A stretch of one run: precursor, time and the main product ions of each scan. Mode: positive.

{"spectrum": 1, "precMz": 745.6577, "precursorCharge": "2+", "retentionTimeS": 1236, "x": [60.0809, 105.0696, 117.0695, 131.0854, 145.1012, 355.2983, 384.3253, 385.3274, 386.3404, 387.3441, 401.3538, 402.3560, 404.3698, 665.5992], "I": [129, 519, 108, 215, 108, 154, 999, 321, 443, 514, 652, 192, 134, 163]}

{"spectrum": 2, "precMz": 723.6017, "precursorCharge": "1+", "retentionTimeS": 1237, "x": [60.0809, 81.9225, 100.1120, 123.8555, 235.9085, 240.0321, 246.0693, 258.1246, 411.4273, 484.5674, 678.7032, 723.5995], "I": [18, 16, 61, 18, 19, 18, 18, 19, 32, 27, 39, 999]}

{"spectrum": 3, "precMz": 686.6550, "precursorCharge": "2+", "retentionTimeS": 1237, "x": [105.0698, 106.0731, 117.0698, 122.0964, 131.0854, 356.3030, 384.3256, 385.3288, 386.3412, 387.3446, 401.3524, 402.3557, 403.3679, 404.3716], "I": [920, 172, 113, 109, 165, 93, 341, 512, 999, 949, 115, 148, 135, 110]}

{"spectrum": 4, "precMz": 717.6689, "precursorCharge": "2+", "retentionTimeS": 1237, "x": [105.0697, 117.0696, 122.0963, 131.0856, 372.3273, 382.3093, 384.3260, 385.3288, 386.3409, 387.3445, 399.3359, 400.3205, 401.3509, 417.3479], "I": [999, 169, 215, 202, 231, 171, 855, 281, 387, 563, 146, 141, 319, 165]}

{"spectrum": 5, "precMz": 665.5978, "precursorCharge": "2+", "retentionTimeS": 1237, "x": [83.0855, 100.1120, 117.1385, 364.3571, 366.3723, 381.3836, 383.3991, 384.3256, 647.6445], "I": [64, 999, 194, 243, 224, 997, 982, 42, 676]}

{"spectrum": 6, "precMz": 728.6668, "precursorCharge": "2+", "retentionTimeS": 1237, "x": [60.0809, 105.0699, 117.0700, 122.0963, 131.0855, 145.1012, 355.2987, 382.3830, 384.3253, 386.3411, 401.3526, 403.3661, 414.3738, 665.5944], "I": [50, 588, 129, 66, 152, 71, 118, 58, 999, 819, 401, 156, 263, 79]}

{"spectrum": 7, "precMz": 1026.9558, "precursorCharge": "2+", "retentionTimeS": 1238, "x": [105.0695, 117.0701, 131.0851, 145.1011, 355.2974, 367.2956, 384.2758, 384.3253, 385.3273, 386.3423, 401.3519, 529.5228, 665.5958, 753.2385], "I": [135, 81, 149, 97, 116, 40, 50, 999, 37, 69, 608, 32, 246, 32]}

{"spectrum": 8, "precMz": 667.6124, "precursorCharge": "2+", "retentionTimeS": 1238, "x": [100.1119, 101.1154, 105.0698, 117.1385, 131.0853, 367.3744, 381.3835, 382.3869, 383.3934, 384.3266, 384.4023, 385.4049, 386.3411, 649.6489], "I": [581, 148, 802, 138, 215, 105, 151, 364, 322, 372, 402, 254, 999, 540]}

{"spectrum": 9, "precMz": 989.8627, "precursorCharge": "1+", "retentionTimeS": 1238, "x": [91.9983, 131.9069, 210.9916, 230.0376, 294.1042, 441.8527, 616.0384, 705.5897, 711.0594, 989.8609], "I": [48, 20, 21, 23, 21, 28, 23, 999, 27, 992]}

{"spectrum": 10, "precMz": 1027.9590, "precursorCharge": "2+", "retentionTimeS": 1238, "x": [105.0697, 117.0697, 122.0964, 131.0855, 145.1006, 355.2988, 356.3003, 384.2769, 384.3256, 385.3282, 401.3514, 402.3552, 665.5928, 666.6003], "I": [215, 105, 57, 125, 69, 148, 66, 68, 999, 553, 536, 323, 152, 227]}

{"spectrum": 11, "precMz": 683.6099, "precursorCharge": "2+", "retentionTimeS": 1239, "x": [100.1120, 101.1152, 105.0697, 117.0697, 131.0854, 355.2987, 365.3596, 366.3630, 381.3840, 382.3869, 383.3893, 384.3254, 401.3517, 647.6347], "I": [590, 215, 318, 168, 193, 158, 214, 139, 407, 878, 576, 999, 281, 838]}

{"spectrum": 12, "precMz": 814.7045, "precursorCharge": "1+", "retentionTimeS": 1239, "x": [84.0718, 130.1590, 184.0730, 253.2714, 264.2678, 265.2716, 266.2749, 284.2851, 634.6365], "I": [20, 25, 81, 104, 49, 101, 999, 122, 38]}

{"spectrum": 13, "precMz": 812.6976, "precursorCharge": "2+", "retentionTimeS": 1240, "x": [91.9976, 111.0915, 252.2687, 264.2681, 282.2784, 614.6166, 632.6285], "I": [33, 43, 132, 999, 108, 22, 30]}

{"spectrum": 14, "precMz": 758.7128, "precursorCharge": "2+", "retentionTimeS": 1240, "x": [74.0963, 105.0697, 117.0697, 122.0960, 131.0852, 328.3524, 356.5978, 384.3260, 386.3399, 401.3527, 412.3547, 414.3727, 431.4005, 695.6409], "I": [679, 499, 121, 104, 144, 72, 66, 655, 133, 288, 69, 999, 196, 99]}

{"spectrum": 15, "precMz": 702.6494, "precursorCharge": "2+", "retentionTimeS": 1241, "x": [105.0698, 117.0699, 122.0963, 131.0855, 132.0889, 145.1013, 355.2991, 356.3023, 358.3096, 384.3257, 385.3289, 401.3522, 402.3553, 666.6008], "I": [419, 184, 73, 251, 64, 91, 122, 149, 226, 842, 999, 391, 470, 144]}

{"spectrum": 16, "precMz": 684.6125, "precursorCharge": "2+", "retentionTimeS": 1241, "x": [100.1120, 105.0698, 131.0855, 355.2988, 365.3590, 382.3860, 383.3903, 384.3257, 384.3920, 385.3288, 386.3406, 401.3521, 402.3529, 648.6400], "I": [291, 547, 372, 144, 169, 312, 436, 647, 228, 999, 179, 152, 265, 545]}

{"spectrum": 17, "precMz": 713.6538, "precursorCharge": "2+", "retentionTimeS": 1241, "x": [105.0698, 117.0698, 122.0963, 131.0854, 145.1011, 168.0063, 355.2982, 384.3250, 386.3405, 387.3441, 401.3520, 414.3726, 431.3979, 706.1780], "I": [775, 95, 85, 152, 45, 46, 63, 600, 187, 118, 229, 999, 151, 42]}

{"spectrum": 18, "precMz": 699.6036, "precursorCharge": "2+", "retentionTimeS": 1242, "x": [105.0698, 117.0699, 122.0961, 131.0857, 145.1007, 382.3112, 384.3254, 388.3470, 399.3361, 400.3167, 400.3611, 401.3543, 417.3449, 424.3164], "I": [971, 122, 126, 327, 102, 409, 999, 97, 303, 156, 129, 381, 169, 82]}

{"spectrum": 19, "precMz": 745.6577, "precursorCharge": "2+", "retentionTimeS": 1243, "x": [105.0698, 106.0733, 122.0963, 131.0852, 355.2990, 384.3258, 385.3279, 386.3419, 387.3445, 401.3532, 402.3548, 403.3674, 404.3710, 665.5951], "I": [499, 88, 95, 128, 170, 999, 270, 256, 443, 683, 99, 115, 103, 171]}

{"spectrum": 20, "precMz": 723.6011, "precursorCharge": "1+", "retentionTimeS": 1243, "x": [59.0492, 59.0607, 65.8862, 91.9976, 294.9297, 306.0248, 355.0055, 412.4380, 436.1117, 574.1365, 616.8778, 723.5996], "I": [27, 15, 13, 28, 14, 21, 17, 17, 14, 16, 16, 999]}

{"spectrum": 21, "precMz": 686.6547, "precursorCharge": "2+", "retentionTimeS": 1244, "x": [105.0698, 106.0731, 117.0696, 122.0964, 131.0855, 356.3026, 384.3254, 385.3288, 386.3411, 387.3445, 401.3510, 402.3556, 403.3691, 404.3716], "I": [918, 146, 100, 112, 146, 75, 378, 491, 999, 935, 97, 177, 130, 126]}

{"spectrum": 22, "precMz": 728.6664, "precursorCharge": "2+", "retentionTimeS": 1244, "x": [105.0699, 117.0699, 131.0855, 145.1010, 159.1162, 355.2983, 367.2963, 384.3251, 386.3414, 401.3525, 403.3671, 414.3708, 665.5861, 697.4543], "I": [452, 128, 177, 97, 49, 119, 77, 999, 620, 429, 92, 66, 68, 45]}

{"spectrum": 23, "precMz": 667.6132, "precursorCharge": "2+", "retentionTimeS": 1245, "x": [100.1121, 101.1153, 105.0698, 117.0699, 131.0855, 366.3660, 381.3821, 382.3856, 383.3942, 384.3268, 384.4026, 385.4052, 386.3408, 649.6500], "I": [628, 155, 858, 150, 153, 114, 208, 429, 361, 465, 399, 258, 999, 567]}

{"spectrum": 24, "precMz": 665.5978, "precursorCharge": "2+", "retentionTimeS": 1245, "x": [55.0544, 83.0854, 95.0853, 100.1120, 105.0696, 117.1384, 364.3569, 366.3729, 381.3834, 383.3989, 384.3257, 647.6437], "I": [28, 42, 25, 981, 20, 217, 225, 253, 986, 999, 39, 648]}

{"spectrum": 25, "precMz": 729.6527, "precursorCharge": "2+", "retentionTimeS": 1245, "x": [105.0697, 117.0699, 131.0856, 145.1013, 355.2986, 384.3255, 385.3298, 386.3418, 387.3441, 401.3515, 402.3538, 403.3654, 412.3560, 429.3835], "I": [735, 200, 317, 99, 113, 999, 269, 535, 186, 386, 97, 109, 560, 276]}

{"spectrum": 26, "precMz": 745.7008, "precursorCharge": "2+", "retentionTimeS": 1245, "x": [60.0808, 105.0699, 106.0731, 117.0697, 131.0853, 355.2992, 384.3252, 385.3286, 386.3408, 387.3441, 401.3527, 402.3576, 403.3673, 665.5954], "I": [105, 493, 92, 123, 188, 100, 999, 407, 349, 446, 634, 178, 125, 157]}

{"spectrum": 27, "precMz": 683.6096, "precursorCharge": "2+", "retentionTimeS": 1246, "x": [100.1120, 101.1153, 105.0698, 117.0697, 117.1388, 131.0854, 365.3601, 366.3623, 381.3835, 382.3866, 383.3895, 384.3256, 401.3521, 647.6346], "I": [640, 188, 295, 161, 109, 214, 180, 110, 394, 855, 558, 999, 336, 870]}

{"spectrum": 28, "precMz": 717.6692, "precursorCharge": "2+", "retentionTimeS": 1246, "x": [105.0698, 117.0696, 122.0960, 355.2989, 372.3256, 382.3087, 384.3256, 385.3286, 386.3408, 387.3451, 399.3376, 401.3521, 402.3539, 417.3473], "I": [999, 169, 199, 174, 171, 189, 891, 380, 457, 508, 154, 349, 180, 205]}

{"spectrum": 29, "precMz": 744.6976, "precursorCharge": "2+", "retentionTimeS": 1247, "x": [59.0606, 60.0557, 60.0809, 105.0698, 117.0698, 122.0964, 131.0853, 355.2978, 384.3259, 386.3411, 400.3565, 401.3517, 403.3667, 667.6092], "I": [71, 70, 130, 534, 86, 87, 141, 145, 753, 999, 70, 317, 209, 78]}

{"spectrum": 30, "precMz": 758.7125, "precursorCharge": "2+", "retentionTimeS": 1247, "x": [74.0964, 105.0698, 122.0962, 131.0859, 145.1013, 355.2981, 367.3025, 384.3255, 386.3414, 401.3523, 414.3726, 431.3996, 527.5200, 695.6447], "I": [685, 400, 96, 110, 53, 111, 52, 639, 181, 319, 999, 200, 51, 80]}

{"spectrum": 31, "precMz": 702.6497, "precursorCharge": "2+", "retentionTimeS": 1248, "x": [105.0698, 106.0729, 117.0697, 131.0855, 145.1009, 355.2985, 356.3014, 358.3099, 375.3377, 384.3254, 385.3287, 401.3520, 402.3557, 666.6019], "I": [395, 60, 198, 231, 94, 121, 132, 225, 62, 870, 999, 404, 441, 130]}

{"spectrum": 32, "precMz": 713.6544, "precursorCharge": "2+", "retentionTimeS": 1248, "x": [105.0697, 117.0697, 122.0959, 131.0854, 145.1003, 355.2995, 378.9742, 384.3250, 386.3409, 387.3440, 401.3519, 412.3531, 414.3727, 431.3974], "I": [822, 134, 89, 129, 47, 86, 45, 667, 194, 102, 167, 72, 999, 126]}

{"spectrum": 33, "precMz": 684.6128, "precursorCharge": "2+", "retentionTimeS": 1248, "x": [100.1121, 101.1153, 105.0697, 117.0700, 131.0853, 382.3868, 383.3889, 384.3251, 384.3911, 385.3289, 386.3410, 401.3515, 402.3542, 648.6390], "I": [416, 226, 583, 377, 276, 413, 507, 999, 236, 958, 242, 217, 430, 561]}

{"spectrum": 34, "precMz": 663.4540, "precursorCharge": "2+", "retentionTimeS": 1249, "x": [57.0701, 95.0855, 100.1120, 117.1383, 337.2721, 339.2889, 364.3563, 381.3835, 383.1398, 439.2034, 495.2645, 551.3282, 607.3924, 645.6271], "I": [85, 65, 335, 73, 54, 73, 191, 715, 216, 481, 999, 328, 64, 296]}

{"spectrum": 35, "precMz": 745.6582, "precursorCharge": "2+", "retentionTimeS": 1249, "x": [60.0809, 105.0699, 117.0699, 122.0962, 131.0857, 355.2989, 384.3260, 385.3298, 386.3404, 387.3452, 401.3529, 402.3564, 404.3717, 665.5960], "I": [97, 502, 112, 99, 160, 140, 999, 391, 440, 500, 732, 192, 118, 139]}

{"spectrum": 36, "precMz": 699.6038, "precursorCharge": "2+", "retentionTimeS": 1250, "x": [91.9908, 105.0696, 117.0699, 122.0962, 131.0854, 173.1327, 340.2957, 355.2975, 382.3083, 384.3256, 399.3336, 400.3583, 401.3524, 417.3495], "I": [102, 673, 167, 227, 244, 103, 125, 163, 363, 999, 327, 267, 448, 185]}

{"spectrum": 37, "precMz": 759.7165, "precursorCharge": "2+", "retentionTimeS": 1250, "x": [59.0605, 74.0963, 105.0697, 106.0732, 131.0853, 331.0750, 384.3262, 385.3287, 401.3542, 402.3567, 414.3724, 415.3764, 696.6389, 775.3480], "I": [999, 649, 528, 145, 126, 93, 352, 291, 233, 127, 412, 745, 133, 97]}

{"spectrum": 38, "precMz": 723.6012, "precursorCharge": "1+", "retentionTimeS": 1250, "x": [50.9288, 59.0494, 59.0608, 67.9748, 91.9913, 131.9394, 271.7129, 723.6003], "I": [13, 28, 21, 17, 30, 21, 19, 999]}

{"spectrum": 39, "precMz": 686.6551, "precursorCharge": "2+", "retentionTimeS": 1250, "x": [105.0698, 106.0732, 117.0697, 122.0964, 131.0854, 356.3052, 384.3257, 385.3289, 386.3412, 387.3444, 401.3515, 402.3556, 403.3672, 404.3696], "I": [959, 172, 123, 106, 142, 60, 370, 500, 999, 946, 81, 150, 143, 138]}

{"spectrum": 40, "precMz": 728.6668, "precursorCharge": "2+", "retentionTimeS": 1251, "x": [105.0698, 117.0697, 122.0962, 131.0855, 145.1003, 201.1639, 355.2986, 367.2979, 384.3259, 386.3425, 401.3513, 403.3661, 647.6310, 665.5891], "I": [394, 137, 92, 142, 83, 53, 123, 46, 999, 442, 456, 81, 53, 60]}

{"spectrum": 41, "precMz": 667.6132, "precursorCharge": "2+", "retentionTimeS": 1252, "x": [100.1119, 101.1155, 105.0698, 117.0696, 117.1385, 131.0852, 381.3822, 382.3867, 383.3926, 384.3270, 384.4024, 385.4040, 386.3409, 649.6508], "I": [639, 230, 999, 142, 158, 180, 180, 419, 442, 464, 401, 270, 992, 606]}

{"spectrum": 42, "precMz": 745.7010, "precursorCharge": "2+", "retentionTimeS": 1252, "x": [60.0809, 105.0700, 117.0698, 131.0853, 145.1009, 355.2988, 384.3254, 385.3295, 386.3402, 387.3448, 401.3528, 402.3547, 404.3711, 665.5958], "I": [117, 535, 143, 138, 88, 110, 999, 396, 373, 415, 747, 202, 111, 117]}

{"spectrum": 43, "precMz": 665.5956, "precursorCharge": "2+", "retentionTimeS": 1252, "x": [55.0545, 83.0856, 95.0855, 100.1120, 105.0700, 117.1385, 364.3565, 366.3723, 381.3835, 383.3991, 384.3252, 647.6437], "I": [26, 54, 21, 999, 26, 200, 223, 222, 946, 961, 27, 607]}

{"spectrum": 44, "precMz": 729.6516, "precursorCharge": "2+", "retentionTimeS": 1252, "x": [105.0698, 117.0696, 122.0963, 131.0853, 145.1011, 384.3260, 385.3291, 386.3408, 387.3451, 401.3521, 402.3548, 403.3663, 412.3563, 429.3821], "I": [529, 224, 107, 294, 126, 999, 338, 538, 127, 430, 153, 87, 606, 236]}

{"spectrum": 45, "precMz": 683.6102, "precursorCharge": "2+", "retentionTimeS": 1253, "x": [100.1119, 101.1152, 105.0697, 117.0698, 131.0855, 355.2980, 365.3597, 366.3636, 381.3832, 382.3864, 383.3900, 384.3253, 401.3522, 647.6348], "I": [670, 211, 346, 165, 227, 151, 221, 173, 444, 999, 690, 924, 311, 978]}

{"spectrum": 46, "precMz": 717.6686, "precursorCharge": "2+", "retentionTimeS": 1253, "x": [105.0698, 117.0697, 122.0963, 131.0853, 355.3001, 372.3257, 384.3256, 385.3296, 386.3399, 387.3442, 399.3366, 401.3525, 402.3557, 417.3468], "I": [979, 170, 177, 209, 164, 255, 999, 296, 379, 507, 222, 494, 185, 290]}

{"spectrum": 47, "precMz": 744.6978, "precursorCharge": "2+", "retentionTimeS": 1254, "x": [59.0606, 60.0809, 105.0698, 117.0698, 122.0961, 131.0854, 355.2991, 384.3253, 386.3411, 399.3363, 400.3566, 401.3524, 403.3681, 667.6086], "I": [89, 118, 487, 104, 91, 122, 93, 753, 999, 73, 95, 410, 284, 76]}

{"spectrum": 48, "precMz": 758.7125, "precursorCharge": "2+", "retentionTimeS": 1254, "x": [58.0653, 74.0964, 105.0696, 117.0697, 122.0966, 131.0853, 355.2973, 384.3260, 386.3421, 401.3532, 412.3569, 414.3727, 431.4013, 695.6360], "I": [62, 702, 527, 96, 60, 146, 94, 746, 211, 359, 93, 999, 225, 121]}

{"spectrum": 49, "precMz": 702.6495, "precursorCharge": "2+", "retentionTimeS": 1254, "x": [105.0697, 106.0731, 117.0696, 131.0853, 132.0887, 145.1008, 355.2984, 356.3023, 358.3100, 384.3255, 385.3285, 401.3519, 402.3549, 666.5984], "I": [435, 69, 162, 244, 81, 85, 129, 152, 226, 816, 999, 379, 430, 108]}

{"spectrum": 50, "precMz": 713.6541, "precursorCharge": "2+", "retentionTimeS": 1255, "x": [91.9906, 105.0698, 117.0700, 122.0963, 131.0856, 145.1004, 355.2989, 384.3253, 386.3404, 387.3443, 401.3541, 412.3572, 414.3724, 431.3985], "I": [55, 661, 78, 81, 109, 52, 63, 535, 176, 52, 156, 49, 999, 94]}

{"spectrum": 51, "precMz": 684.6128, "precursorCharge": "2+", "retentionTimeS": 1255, "x": [100.1120, 101.1154, 105.0698, 117.0702, 131.0856, 355.2972, 382.3854, 383.3902, 384.3250, 384.3945, 385.3286, 401.3513, 402.3534, 648.6404], "I": [467, 166, 709, 282, 300, 173, 441, 461, 814, 164, 999, 324, 315, 617]}

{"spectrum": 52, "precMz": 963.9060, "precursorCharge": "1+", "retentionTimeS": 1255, "x": [100.1120, 117.1385, 364.3567, 381.3834, 505.1053, 645.6282, 780.9532], "I": [373, 49, 195, 999, 26, 838, 21]}

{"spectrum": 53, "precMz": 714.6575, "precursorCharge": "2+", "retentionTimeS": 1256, "x": [105.0698, 122.0966, 384.3255, 385.3297, 386.3412, 403.3680, 414.3721, 415.3754], "I": [466, 50, 41, 23, 999, 170, 65, 54]}

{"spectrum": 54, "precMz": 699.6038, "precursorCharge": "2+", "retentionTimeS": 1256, "x": [105.0697, 117.0694, 122.0966, 131.0852, 145.1010, 355.2979, 382.3093, 384.3253, 399.3345, 400.3143, 400.3567, 401.3513, 417.3464, 681.5914], "I": [924, 176, 234, 185, 104, 126, 339, 999, 240, 102, 255, 358, 169, 94]}

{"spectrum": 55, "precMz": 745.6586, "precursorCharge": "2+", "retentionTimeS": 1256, "x": [60.0808, 105.0698, 117.0696, 131.0855, 355.2985, 384.3258, 385.3280, 386.3423, 387.3440, 401.3529, 402.3560, 403.3680, 404.3695, 665.5901], "I": [131, 481, 140, 174, 174, 999, 387, 451, 592, 661, 166, 122, 150, 179]}

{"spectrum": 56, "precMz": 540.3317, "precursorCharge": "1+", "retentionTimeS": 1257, "x": [59.0495, 76.0448, 232.8177, 289.0904, 331.3241, 511.9169], "I": [701, 633, 697, 724, 789, 999]}

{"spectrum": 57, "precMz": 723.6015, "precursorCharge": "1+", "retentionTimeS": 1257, "x": [59.0493, 59.0604, 91.9992, 260.2253, 371.1662, 422.5099, 723.5997], "I": [22, 16, 18, 18, 20, 21, 999]}

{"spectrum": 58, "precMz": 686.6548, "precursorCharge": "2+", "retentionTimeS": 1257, "x": [105.0698, 106.0731, 117.0700, 122.0960, 131.0854, 358.3117, 384.3254, 385.3289, 386.3411, 387.3445, 401.3526, 402.3566, 403.3679, 404.3703], "I": [939, 180, 129, 102, 157, 75, 369, 515, 923, 999, 112, 148, 142, 150]}

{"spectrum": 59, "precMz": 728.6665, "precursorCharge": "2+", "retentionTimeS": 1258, "x": [95.0853, 105.0698, 117.0697, 122.0962, 131.0853, 145.1008, 355.2970, 367.2975, 384.3259, 386.3411, 401.3528, 403.3682, 647.6389, 665.5905], "I": [47, 399, 144, 48, 206, 57, 114, 42, 999, 322, 405, 58, 47, 62]}

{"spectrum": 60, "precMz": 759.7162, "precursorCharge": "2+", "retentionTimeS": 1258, "x": [58.0654, 59.0606, 74.0963, 91.9976, 105.0698, 131.0849, 384.3246, 385.3276, 386.3393, 401.3512, 402.3552, 414.3717, 415.3768, 696.6521], "I": [113, 999, 607, 137, 537, 127, 216, 325, 136, 159, 187, 483, 553, 132]}

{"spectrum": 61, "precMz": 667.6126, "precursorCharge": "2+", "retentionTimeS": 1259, "x": [100.1119, 101.1149, 105.0697, 131.0855, 264.2675, 265.2719, 381.3835, 382.3857, 383.3936, 384.3260, 384.4021, 385.4051, 386.3410, 649.6525], "I": [692, 180, 899, 180, 210, 365, 240, 410, 470, 481, 452, 257, 999, 550]}

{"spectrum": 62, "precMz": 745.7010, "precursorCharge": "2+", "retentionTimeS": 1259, "x": [60.0810, 105.0697, 117.0697, 122.0965, 131.0853, 355.3008, 384.3254, 385.3295, 386.3405, 387.3449, 401.3532, 402.3543, 404.3706, 665.5927], "I": [98, 471, 149, 89, 242, 197, 999, 472, 419, 430, 680, 232, 161, 140]}

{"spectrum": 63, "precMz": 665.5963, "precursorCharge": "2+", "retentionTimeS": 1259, "x": [55.0544, 83.0855, 91.9975, 100.1120, 117.1385, 364.3571, 366.3719, 381.3832, 383.3989, 384.3242, 647.6442], "I": [24, 51, 23, 905, 204, 242, 231, 999, 979, 31, 664]}

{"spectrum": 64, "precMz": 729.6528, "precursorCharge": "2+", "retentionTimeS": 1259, "x": [105.0697, 117.0696, 122.0960, 131.0853, 355.2966, 383.3295, 384.3255, 385.3279, 386.3401, 387.3436, 401.3529, 402.3544, 412.3568, 429.3833], "I": [604, 234, 81, 290, 103, 88, 999, 271, 366, 132, 392, 169, 566, 247]}

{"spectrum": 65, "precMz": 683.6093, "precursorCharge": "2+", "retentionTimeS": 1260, "x": [100.1120, 101.1153, 105.0697, 117.0698, 131.0856, 355.2973, 365.3596, 366.3636, 381.3831, 382.3863, 383.3896, 384.3253, 401.3520, 647.6345], "I": [648, 228, 321, 188, 220, 146, 170, 168, 425, 929, 722, 930, 286, 999]}

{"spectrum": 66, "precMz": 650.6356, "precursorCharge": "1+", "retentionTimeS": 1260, "x": [57.0529, 83.0853, 100.1117, 101.1158, 117.1387, 253.2716, 264.2634, 265.2726, 266.2748, 284.2857, 366.3733, 367.3759, 383.3995, 384.4026], "I": [32, 35, 173, 31, 30, 230, 41, 75, 999, 113, 34, 58, 156, 223]}

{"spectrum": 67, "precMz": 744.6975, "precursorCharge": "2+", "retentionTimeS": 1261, "x": [59.0604, 60.0809, 105.0697, 117.0695, 122.0962, 131.0855, 145.1011, 355.3015, 382.3106, 384.3252, 386.3411, 401.3516, 403.3665, 417.3446], "I": [86, 160, 525, 89, 77, 110, 67, 130, 82, 688, 999, 306, 241, 64]}

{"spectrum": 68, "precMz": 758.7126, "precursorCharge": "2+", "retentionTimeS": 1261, "x": [74.0963, 95.0853, 105.0698, 117.0695, 131.0854, 145.1012, 355.2986, 384.3259, 386.3402, 401.3511, 414.3724, 414.4273, 431.3985, 695.6431], "I": [710, 58, 496, 117, 127, 65, 116, 741, 139, 332, 999, 61, 130, 113]}

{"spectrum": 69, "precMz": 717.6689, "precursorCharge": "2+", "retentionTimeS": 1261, "x": [105.0697, 117.0696, 122.0960, 131.0854, 355.2986, 372.3245, 382.3106, 384.3255, 385.3284, 386.3410, 387.3446, 399.3352, 401.3513, 417.3459], "I": [999, 247, 187, 257, 180, 227, 144, 980, 274, 414, 617, 155, 374, 302]}

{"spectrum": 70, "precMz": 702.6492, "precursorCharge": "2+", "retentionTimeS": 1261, "x": [105.0698, 106.0733, 117.0698, 118.0732, 131.0854, 145.1010, 355.2980, 356.3021, 358.3098, 384.3255, 385.3286, 401.3521, 402.3554, 666.6020], "I": [462, 81, 220, 63, 269, 115, 152, 136, 235, 850, 999, 400, 459, 124]}

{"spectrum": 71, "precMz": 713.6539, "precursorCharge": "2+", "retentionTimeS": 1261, "x": [105.0698, 117.0696, 122.0961, 131.0856, 145.1009, 157.5771, 355.3001, 384.3250, 386.3405, 387.3429, 401.3521, 412.3556, 414.3726, 431.3983], "I": [717, 102, 63, 126, 83, 40, 60, 498, 220, 96, 169, 45, 999, 78]}

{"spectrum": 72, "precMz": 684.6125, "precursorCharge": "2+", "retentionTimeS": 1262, "x": [100.1118, 105.0698, 117.0699, 131.0852, 381.3836, 382.3854, 383.3884, 384.3251, 384.3918, 385.3288, 386.3406, 401.3532, 402.3548, 648.6390], "I": [301, 580, 249, 349, 150, 406, 442, 748, 221, 999, 168, 213, 247, 585]}

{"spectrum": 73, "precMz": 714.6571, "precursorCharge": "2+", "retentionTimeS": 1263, "x": [105.0697, 122.0963, 384.3257, 385.3281, 386.3410, 403.3673, 414.3738, 415.3749], "I": [456, 48, 44, 35, 999, 174, 62, 54]}

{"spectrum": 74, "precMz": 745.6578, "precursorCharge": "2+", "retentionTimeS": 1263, "x": [60.0809, 105.0698, 117.0697, 131.0855, 355.2996, 384.3259, 385.3282, 386.3412, 387.3452, 401.3528, 402.3552, 404.3704, 665.5974, 668.6138], "I": [171, 422, 123, 179, 101, 999, 442, 493, 506, 578, 188, 113, 146, 96]}

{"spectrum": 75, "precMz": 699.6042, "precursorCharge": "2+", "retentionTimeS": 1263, "x": [105.0697, 117.0697, 122.0964, 131.0858, 145.1005, 201.1627, 355.2997, 382.3096, 384.3257, 399.3353, 400.3566, 401.3515, 417.3459, 663.5831], "I": [803, 196, 116, 305, 119, 110, 108, 428, 999, 197, 202, 406, 161, 132]}

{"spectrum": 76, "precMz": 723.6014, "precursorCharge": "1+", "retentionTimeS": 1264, "x": [59.0494, 59.0607, 91.9972, 170.1723, 233.2022, 238.0970, 343.8631, 387.6763, 466.4746, 699.8129, 723.5999], "I": [21, 21, 27, 18, 23, 20, 18, 18, 18, 29, 999]}

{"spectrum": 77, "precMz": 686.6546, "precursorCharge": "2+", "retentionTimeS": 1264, "x": [105.0698, 106.0731, 117.0698, 122.0963, 131.0854, 356.3018, 384.3254, 385.3286, 386.3409, 387.3444, 401.3504, 402.3550, 403.3675, 404.3710], "I": [882, 158, 130, 119, 124, 71, 391, 573, 980, 999, 96, 145, 154, 145]}

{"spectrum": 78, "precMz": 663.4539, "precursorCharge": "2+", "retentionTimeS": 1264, "x": [57.0699, 83.0855, 100.1119, 117.1387, 327.0775, 364.3566, 381.3830, 383.1412, 439.2025, 495.2655, 551.3267, 590.9727, 607.3908, 645.6271], "I": [45, 51, 403, 58, 49, 122, 600, 175, 498, 999, 369, 46, 86, 223]}

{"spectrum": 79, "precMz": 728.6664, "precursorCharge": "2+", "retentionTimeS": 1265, "x": [60.0807, 105.0697, 117.0698, 131.0853, 145.1010, 215.1817, 355.2973, 384.3255, 386.3416, 401.3522, 403.3725, 629.7990, 647.6315, 665.5958], "I": [42, 423, 131, 158, 59, 55, 107, 999, 369, 409, 62, 43, 67, 74]}

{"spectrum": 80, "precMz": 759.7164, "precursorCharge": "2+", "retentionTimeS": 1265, "x": [59.0606, 74.0964, 105.0701, 106.0733, 122.0955, 131.0855, 356.3044, 384.3245, 385.3270, 401.3531, 402.3524, 414.3722, 415.3753, 432.3988], "I": [999, 649, 359, 93, 108, 138, 97, 392, 387, 169, 184, 460, 539, 152]}

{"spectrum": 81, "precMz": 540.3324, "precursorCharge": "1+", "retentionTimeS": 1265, "x": [101.0595, 106.0243, 238.9289, 290.2715, 354.9247, 393.7537, 442.2187], "I": [897, 704, 819, 908, 831, 999, 820]}

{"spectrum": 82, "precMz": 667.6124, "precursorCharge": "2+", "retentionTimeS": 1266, "x": [100.1120, 101.1155, 105.0698, 117.0696, 131.0851, 367.3738, 381.3837, 382.3855, 383.3928, 384.3264, 384.4011, 385.4045, 386.3412, 649.6494], "I": [608, 176, 848, 125, 163, 124, 223, 399, 320, 455, 372, 245, 999, 545]}

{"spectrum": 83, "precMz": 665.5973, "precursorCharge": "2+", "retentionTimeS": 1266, "x": [83.0855, 95.0852, 100.1119, 117.1384, 364.3570, 366.3725, 381.3833, 383.3990, 384.3256, 647.6439], "I": [45, 23, 967, 198, 228, 203, 982, 999, 38, 673]}

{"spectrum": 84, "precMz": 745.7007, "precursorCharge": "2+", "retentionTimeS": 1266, "x": [105.0697, 106.0733, 117.0697, 122.0964, 131.0855, 355.2984, 384.3257, 385.3282, 386.3417, 387.3434, 401.3533, 402.3569, 404.3715, 665.5928], "I": [494, 120, 174, 109, 125, 141, 999, 358, 427, 541, 627, 215, 113, 211]}

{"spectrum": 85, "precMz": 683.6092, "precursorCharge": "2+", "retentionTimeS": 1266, "x": [100.1120, 101.1152, 105.0699, 117.0696, 117.1386, 131.0852, 365.3610, 366.3626, 381.3836, 382.3867, 383.3898, 384.3257, 401.3520, 647.6348], "I": [516, 195, 304, 150, 139, 194, 202, 131, 415, 766, 603, 892, 315, 999]}

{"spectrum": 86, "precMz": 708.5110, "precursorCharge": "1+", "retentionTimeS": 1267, "x": [90.9295, 100.1119, 107.9466, 147.9625, 274.1417, 373.0875, 383.1419, 419.4764, 439.2054, 495.2650, 551.3286, 607.3906, 639.0340, 663.4599], "I": [52, 45, 43, 46, 51, 46, 52, 46, 388, 999, 478, 380, 59, 102]}

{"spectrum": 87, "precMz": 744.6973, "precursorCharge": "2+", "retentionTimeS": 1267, "x": [59.0605, 60.0557, 60.0809, 105.0697, 117.0697, 122.0964, 131.0855, 355.2989, 382.3097, 384.3256, 386.3408, 401.3521, 403.3683, 667.6138], "I": [81, 105, 115, 587, 111, 115, 181, 119, 86, 911, 999, 409, 254, 112]}

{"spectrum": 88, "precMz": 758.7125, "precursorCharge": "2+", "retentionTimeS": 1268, "x": [58.0652, 74.0963, 105.0697, 117.0699, 122.0964, 131.0855, 355.2983, 384.3254, 386.3394, 401.3519, 412.3562, 414.3725, 431.3979, 695.6414], "I": [75, 789, 559, 82, 93, 129, 146, 796, 192, 336, 70, 999, 175, 77]}

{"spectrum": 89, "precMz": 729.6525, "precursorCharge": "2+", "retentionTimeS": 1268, "x": [105.0697, 117.0695, 122.0962, 131.0853, 145.1006, 355.2978, 384.3255, 385.3287, 386.3401, 387.3439, 401.3524, 402.3566, 412.3576, 429.3841], "I": [622, 230, 112, 288, 143, 136, 999, 258, 466, 151, 421, 172, 521, 248]}

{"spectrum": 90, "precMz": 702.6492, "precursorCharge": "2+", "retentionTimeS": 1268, "x": [105.0697, 106.0727, 117.0696, 122.0959, 131.0854, 145.1012, 355.2983, 356.3022, 358.3096, 384.3253, 385.3286, 401.3519, 402.3553, 666.5981], "I": [365, 54, 158, 56, 219, 64, 118, 130, 206, 713, 999, 347, 389, 118]}

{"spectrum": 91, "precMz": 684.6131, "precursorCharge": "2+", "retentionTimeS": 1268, "x": [100.1121, 101.1154, 105.0697, 117.0695, 131.0854, 382.3872, 383.3919, 384.3255, 384.3916, 385.3293, 386.3413, 401.3516, 402.3541, 648.6385], "I": [380, 185, 761, 197, 271, 520, 495, 835, 217, 999, 158, 315, 315, 566]}

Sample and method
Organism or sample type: Homo sapiens
MS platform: Thermo Q Exactive Orbitrap
Preparation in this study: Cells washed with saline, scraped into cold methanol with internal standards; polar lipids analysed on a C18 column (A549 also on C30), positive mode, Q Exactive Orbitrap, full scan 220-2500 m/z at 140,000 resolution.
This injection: genotype: wild type; treatment: 13C3 serine tracer; method: reversed phase C30, positive mode; material: lung cancer cells; strain: A549; time: 24 hours
Project: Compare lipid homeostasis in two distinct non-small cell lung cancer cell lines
